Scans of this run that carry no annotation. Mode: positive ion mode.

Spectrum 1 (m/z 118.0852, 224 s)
strong (>30%): 118.085
medium (5-30%): 118.026
weak (<5%): 118.170

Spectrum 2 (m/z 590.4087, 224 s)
strong (>30%): 590.405
medium (5-30%): 97.064 104.042 129.089 133.082 147.104 219.152 222.988 228.121 265.165 281.993 293.197 337.219 409.239 497.334 523.679 542.138 573.303 573.375 574.401 575.405 588.381

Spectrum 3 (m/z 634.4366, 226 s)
strong (>30%): 617.412 631.753 634.441
medium (5-30%): 102.064 175.074 187.085 191.127 201.122 205.100 249.164 286.089 492.963 493.209 522.963 535.310 546.991 583.999 591.486 592.332 632.208 632.407 632.483

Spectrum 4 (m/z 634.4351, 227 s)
strong (>30%): 634.436
medium (5-30%): 114.049 147.103 191.130 199.976 201.104 205.115 228.132 297.191 381.245 413.268 458.752 580.002 587.267 602.820 613.369 617.414 618.421 631.873 631.920 632.068 632.212

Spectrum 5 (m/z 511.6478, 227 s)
strong (>30%): 89.058 131.069 133.086 177.109
medium (5-30%): 80.052 103.036 117.087 124.076 148.048 155.096 157.077 176.123 212.133 219.122 221.138 243.151 252.161 327.208 347.204 493.260 497.316 503.292

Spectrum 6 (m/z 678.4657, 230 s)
strong (>30%): 678.466
medium (5-30%): 86.099 133.076 201.122 205.140 242.152 328.988 364.748 392.109 403.825 412.202 415.298 444.304 483.309 546.363 584.973 603.389 625.577 646.854 661.423 676.319 676.431

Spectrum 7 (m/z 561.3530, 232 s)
strong (>30%): 89.058 133.085 177.114
medium (5-30%): 87.047 102.070 130.084 134.091 147.102 148.047 197.035 215.127 221.134 222.140 232.131 235.104 265.161 283.176 302.171 323.148 345.225 397.254 559.375

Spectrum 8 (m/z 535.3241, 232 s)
strong (>30%): 129.100 133.083 147.064 159.109 199.105 203.125 221.135 404.750 454.759 463.181
medium (5-30%): 134.087 147.117 248.121 267.001 271.929 277.102 298.140 301.104 397.203 475.821 498.116 516.306

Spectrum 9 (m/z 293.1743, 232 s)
strong (>30%): 121.062 157.044 247.130 247.168
medium (5-30%): 135.116 166.941 181.145 181.834 217.130 236.968 273.112 275.132 276.261 277.133

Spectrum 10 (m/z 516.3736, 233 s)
strong (>30%): 499.348 514.355 516.372
medium (5-30%): 78.040 80.945 103.074 117.056 161.125 221.135 233.117 263.184 303.687 309.168 317.182 321.231 339.212 340.236 345.183 467.148 499.426 500.348 501.350

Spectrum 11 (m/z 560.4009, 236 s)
strong (>30%): 124.077 228.122 263.163 359.223 461.933 464.229 543.374 560.401
medium (5-30%): 89.078 117.090 133.084 147.099 161.121 191.106 192.095 226.095 253.135 272.148 307.208 331.171 389.105 543.108

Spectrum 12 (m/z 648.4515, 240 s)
strong (>30%): 631.432 648.453
medium (5-30%): 102.053 103.076 130.997 133.067 135.098 191.122 203.129 272.092 299.183 327.182 344.881 348.801 351.241 424.098 444.871 485.297 541.068 563.238 571.294 632.449

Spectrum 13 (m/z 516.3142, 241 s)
strong (>30%): 89.058 133.085 177.111
medium (5-30%): 102.067 103.037 117.092 124.079 131.069 134.087 146.097 168.108 175.092 178.113 179.113 199.123 221.137 243.152 266.182 283.179 371.230 438.245 503.314

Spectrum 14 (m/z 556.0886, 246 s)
strong (>30%): 87.043 89.057 133.083 177.110 221.138
medium (5-30%): 90.064 102.069 103.040 118.095 124.082 131.069 155.095 219.129 235.808 243.147 245.148 265.160 283.171 353.216 459.280 460.285 546.163

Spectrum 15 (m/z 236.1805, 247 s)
strong (>30%): 171.113 226.212
medium (5-30%): 83.100 95.085 100.075 109.100 111.041 125.124 141.103 145.084 171.183 172.115 173.075 183.168 184.176 227.220 233.067 236.178
weak (<5%): 97.096 213.175 228.233

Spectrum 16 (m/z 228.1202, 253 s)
strong (>30%): 228.119
medium (5-30%): 176.986

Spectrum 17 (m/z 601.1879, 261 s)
strong (>30%): 601.194
medium (5-30%): 121.028 133.085 161.059 177.049 177.104 192.989 210.119 221.139 222.139 248.136 275.110 307.128 307.182 309.190 314.177 385.137 507.070 519.258 529.312 539.055 599.259

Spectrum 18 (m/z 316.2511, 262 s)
strong (>30%): 316.250
medium (5-30%): 157.106 158.115 164.120 193.192 212.110 213.169 222.059 227.180 232.169 237.181 249.163 253.203 255.188 257.172 272.208 279.235 297.136 299.204

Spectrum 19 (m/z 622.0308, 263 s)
strong (>30%): 622.028
medium (5-30%): 95.087 133.080 173.010 177.112 210.119 211.144 221.150 225.128 255.009 259.176 265.162 277.167 291.940 328.161 342.022 385.092 393.975 507.313 520.002 528.297 606.331

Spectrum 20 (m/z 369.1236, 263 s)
strong (>30%): 181.119 217.157 217.190 229.153 230.161 259.117 259.211 305.072 323.081 333.200
medium (5-30%): 167.107 209.074 226.215 227.087 261.192 287.195 305.207 307.075 314.127 333.226 334.228 353.203

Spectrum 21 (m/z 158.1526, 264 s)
strong (>30%): 158.152
medium (5-30%): 102.091 115.955 128.950 142.078

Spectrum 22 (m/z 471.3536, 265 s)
strong (>30%): 226.213 471.350
medium (5-30%): 89.058 117.092 133.085 138.065 140.067 154.017 171.110 216.033 227.215 268.091 355.178 377.174 392.166 468.331 469.261
weak (<5%): 283.184 290.994 363.042 414.197 425.355

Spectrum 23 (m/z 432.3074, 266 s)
strong (>30%): 226.217 228.121
medium (5-30%): 117.055 123.117 134.891 153.092 224.086 249.156 268.132 275.123 306.138 376.192 393.217 407.179 413.189 415.220 415.876 427.737

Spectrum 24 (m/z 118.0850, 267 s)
strong (>30%): 118.087
medium (5-30%): 112.170

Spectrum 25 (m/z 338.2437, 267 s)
strong (>30%): 93.068 149.108 156.069 211.149 239.187 255.187 275.195 289.218 290.210 291.193 294.207 299.156 318.186 319.193 321.208 338.248
medium (5-30%): 163.120 262.155 285.184 296.028 296.992 317.171

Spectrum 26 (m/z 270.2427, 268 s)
strong (>30%): 270.240
medium (5-30%): 123.117 167.117 171.134 195.132 197.132 207.142 243.209
weak (<5%): 228.942

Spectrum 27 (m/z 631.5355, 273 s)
strong (>30%): 226.219 287.266
medium (5-30%): 87.043 133.088 204.104 227.219 237.079 270.239 288.267 345.268
weak (<5%): 127.145 193.049 216.124 233.068 269.151 299.020 365.236 380.229 416.217 482.255 602.321 623.256

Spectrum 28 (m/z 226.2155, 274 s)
strong (>30%): 226.214
medium (5-30%): 114.965
weak (<5%): 146.028 186.951

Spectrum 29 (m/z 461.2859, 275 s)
strong (>30%): 270.239
medium (5-30%): 123.112 226.217 250.940 271.246 291.144 328.248
weak (<5%): 140.064 160.130 206.135 226.246 300.190 330.098 359.199 402.193 409.290 419.203 421.194 423.106 423.172 430.979 439.207

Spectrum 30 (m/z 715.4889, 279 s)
strong (>30%): 133.083 177.114 365.276 366.278 587.762 711.475
medium (5-30%): 89.056 183.113 193.047 213.142 239.163 256.144 287.209 365.122 367.258 381.165 482.318 516.304 540.747 608.517 639.381 710.792

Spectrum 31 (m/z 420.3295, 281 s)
strong (>30%): 175.037 205.139 219.150 252.231 385.201 420.330
medium (5-30%): 189.163 205.105 270.244 273.176 307.144 359.224 360.174 361.232 372.075 381.078 382.145 400.241 404.243 418.170 418.329

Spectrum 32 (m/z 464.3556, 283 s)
strong (>30%): 464.356
medium (5-30%): 103.040 140.102 164.913 172.109 205.097 218.097 229.151 260.151 270.243 296.174 321.088 334.207 346.233 378.083 385.938 396.267 399.229 422.249 435.747 437.241 448.330

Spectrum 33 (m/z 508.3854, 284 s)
strong (>30%): 508.385
medium (5-30%): 131.069 133.082 140.039 193.048 255.222 270.212 278.186 291.159 336.106 339.163 340.200 347.693 348.055 350.139 361.807 373.164 375.230 435.467 448.205 463.071 492.340

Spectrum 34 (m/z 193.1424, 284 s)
strong (>30%): 82.063 83.072 84.077 138.125
medium (5-30%): 85.083 96.078 119.086 135.043 138.096 150.012 170.971

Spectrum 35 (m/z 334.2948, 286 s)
strong (>30%): 315.191 334.293
medium (5-30%): 105.063 147.113 163.116 185.091 185.132 189.157 197.146 219.089 241.162 242.243 250.958 251.172 263.162 273.225 279.236 289.214 298.084 302.053 316.190 317.215

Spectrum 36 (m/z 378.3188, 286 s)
strong (>30%): 378.319
medium (5-30%): 210.228 242.245 258.214 286.280 337.238 363.216 376.315
weak (<5%): 115.073 217.162 223.091 228.138 228.222 251.193 318.931 319.239 329.133 330.308 331.211 331.294 335.188 376.211

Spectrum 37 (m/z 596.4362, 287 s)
strong (>30%): 596.437
medium (5-30%): 99.985 103.075 110.079 133.081 159.101 191.110 193.046 194.047 212.130 221.113 234.131 251.963 279.198 299.166 316.193 331.679 342.070 389.183 409.168 428.255 583.626

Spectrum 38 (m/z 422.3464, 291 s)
strong (>30%): 422.352
medium (5-30%): 80.958 103.075 161.096 173.090 215.992 220.161 242.241 243.251 256.270 272.166 286.267 313.173 321.097 332.242 361.302 374.335 377.133 385.211 389.135 420.296 420.334

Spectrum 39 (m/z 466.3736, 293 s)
strong (>30%): 466.371
medium (5-30%): 131.065 217.136 241.188 242.246 282.210 311.320 374.329 418.342 463.795 464.363
weak (<5%): 163.110 233.181 272.253 285.058 296.097 327.159 329.178 416.251 423.130 438.776 449.048

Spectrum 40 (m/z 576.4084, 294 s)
strong (>30%): 133.085 331.165 408.221 488.182 576.413
medium (5-30%): 134.089 199.095 220.104 228.128 235.147 271.197 281.094 288.145 307.904 333.173 344.274 400.302 408.282 472.355 498.770 568.370 574.392

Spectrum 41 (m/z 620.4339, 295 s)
strong (>30%): 243.117 452.244 620.438
medium (5-30%): 87.041 103.039 133.081 166.091 186.082 242.965 244.121 255.206 265.166 303.197 375.203 384.295 399.291 422.242 444.332 451.236 453.248 454.280 525.265

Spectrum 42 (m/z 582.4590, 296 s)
strong (>30%): 582.458
medium (5-30%): 133.084 166.099 193.051 230.864 238.172 239.136 263.180 327.127 329.205 330.299 357.199 375.205 385.089 388.343 389.341 432.369 433.368 489.190 503.332 523.801 580.366

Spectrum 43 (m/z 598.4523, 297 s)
strong (>30%): 598.453
medium (5-30%): 87.047 87.065 107.047 133.086 187.028 221.125 228.233 230.145 232.138 237.072 250.162 257.081 264.172 272.210 275.120 280.206 326.077 359.220 437.731 574.272 596.445

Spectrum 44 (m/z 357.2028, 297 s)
strong (>30%): 226.103 245.190 290.060 294.245 313.170 319.227 330.260 332.284 339.185 346.300 355.198
medium (5-30%): 115.967 275.201 302.222 321.202

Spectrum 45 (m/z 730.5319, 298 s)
strong (>30%): 730.529
medium (5-30%): 418.346
weak (<5%): 88.018 89.057 150.094 175.100 177.108 227.253 264.177 308.203 374.323 388.343 462.377 463.381 466.365 476.393 506.403 507.412 551.446 558.345 712.525 728.453

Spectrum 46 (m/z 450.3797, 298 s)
strong (>30%): 450.378
medium (5-30%): 212.236 213.235
weak (<5%): 133.083 143.101 144.075 157.100 171.140 183.175 192.167 211.193 215.164 229.164 257.268 298.246 319.805 384.014 387.237 413.306 443.288 448.324 448.790

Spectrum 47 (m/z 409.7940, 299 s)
strong (>30%): 89.056 103.074 159.102 199.127 222.105 243.100 245.115 256.216 272.258 290.718 293.212 304.244 348.271 359.225 360.308 367.139 392.293 407.751 408.225 409.792
medium (5-30%): 210.178 362.286

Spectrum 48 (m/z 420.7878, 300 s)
strong (>30%): 409.791 420.785
medium (5-30%): 88.087 199.095 207.137 212.231 216.855 235.174 262.161 276.181 289.150 295.234 334.697 348.290 353.257 359.215 366.265 376.015 418.274 419.240
weak (<5%): 116.001 221.132

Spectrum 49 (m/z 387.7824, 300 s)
strong (>30%): 89.053 133.082 133.098 136.919 146.076 167.100 238.099 279.155 308.208 325.141 327.194 366.720 370.228 374.714 383.160 385.110
medium (5-30%): 291.168 327.001 359.136 384.903 385.225

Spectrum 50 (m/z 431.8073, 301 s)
strong (>30%): 133.084 228.120
medium (5-30%): 89.058 119.086 120.087 135.073 157.099 177.111 214.175 251.081 261.158 271.244 283.169 295.116 339.183 376.297 383.149 385.161 395.184 405.243 415.195 421.150

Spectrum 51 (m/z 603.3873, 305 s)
strong (>30%): 357.203 359.218
medium (5-30%): 185.103 193.045 209.101 249.177 269.167 332.235 339.182 357.165 358.203 398.224 401.244
weak (<5%): 89.057 121.058 175.116 187.132 289.206 401.195 568.269 574.329 587.802

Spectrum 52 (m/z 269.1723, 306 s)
strong (>30%): 269.172
medium (5-30%): 99.048 163.149
weak (<5%): 109.104 197.128 209.155 221.151 251.151 252.210

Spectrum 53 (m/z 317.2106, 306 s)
strong (>30%): 156.092 187.145 215.147 271.199 273.219 301.178
medium (5-30%): 123.112 168.942 182.101 191.138 192.148 197.117 197.141 211.146 213.160 272.209 287.270 289.231 299.196 299.264 301.223 315.187

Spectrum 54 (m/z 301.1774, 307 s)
strong (>30%): 301.175
medium (5-30%): 131.091 133.059 133.098 174.090 189.163 199.143 211.151 217.128 255.204 255.228 256.177 263.167 265.256 299.151
weak (<5%): 161.130

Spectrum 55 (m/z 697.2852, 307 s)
strong (>30%): 359.213 360.220 695.445
medium (5-30%): 87.042 133.091 147.103 186.117 304.274 339.123 357.209 358.189 360.126 379.122 397.237 400.232 415.035 451.119 451.225 498.268 543.344 617.366 694.355

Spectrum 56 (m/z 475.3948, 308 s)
strong (>30%): 240.229 241.236 475.388
medium (5-30%): 168.077 199.123 227.109 228.932 236.167 241.273 430.276 438.315 440.323
weak (<5%): 133.061 177.112 193.051 222.990 331.140 341.053 372.220 392.211 407.216 473.145

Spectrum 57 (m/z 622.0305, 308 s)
strong (>30%): 622.029
medium (5-30%): 188.135 193.049 243.150 250.917 251.184 258.087 311.948 322.154 347.174 349.959 359.176 359.215 411.972 433.969 475.993 558.177 595.353
weak (<5%): 199.176 203.973 326.132 491.877

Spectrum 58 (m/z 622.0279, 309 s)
strong (>30%): 622.022
medium (5-30%): 117.089 133.084 153.108 167.999 178.115 186.963 221.137 227.923 248.920 285.183 287.159 308.132 310.017 323.158 335.217 415.797 493.681 558.018 583.003 607.897 619.407

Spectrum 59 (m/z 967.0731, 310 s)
strong (>30%): 922.014 923.011
medium (5-30%): 143.122 215.146 225.114 247.222 311.128 327.204 353.131 460.188 565.965 621.149 629.259 864.720 917.222 918.136 926.602 934.401 937.001 937.211 945.160 959.907

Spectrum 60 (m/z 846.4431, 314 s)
strong (>30%): 415.209 432.235
medium (5-30%): 119.084 281.137 416.213 433.241
weak (<5%): 135.079

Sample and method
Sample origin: Homo sapiens
MS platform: maXis
Preparation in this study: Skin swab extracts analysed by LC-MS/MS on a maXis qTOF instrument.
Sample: material: skin swab extract
Data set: skin swabs
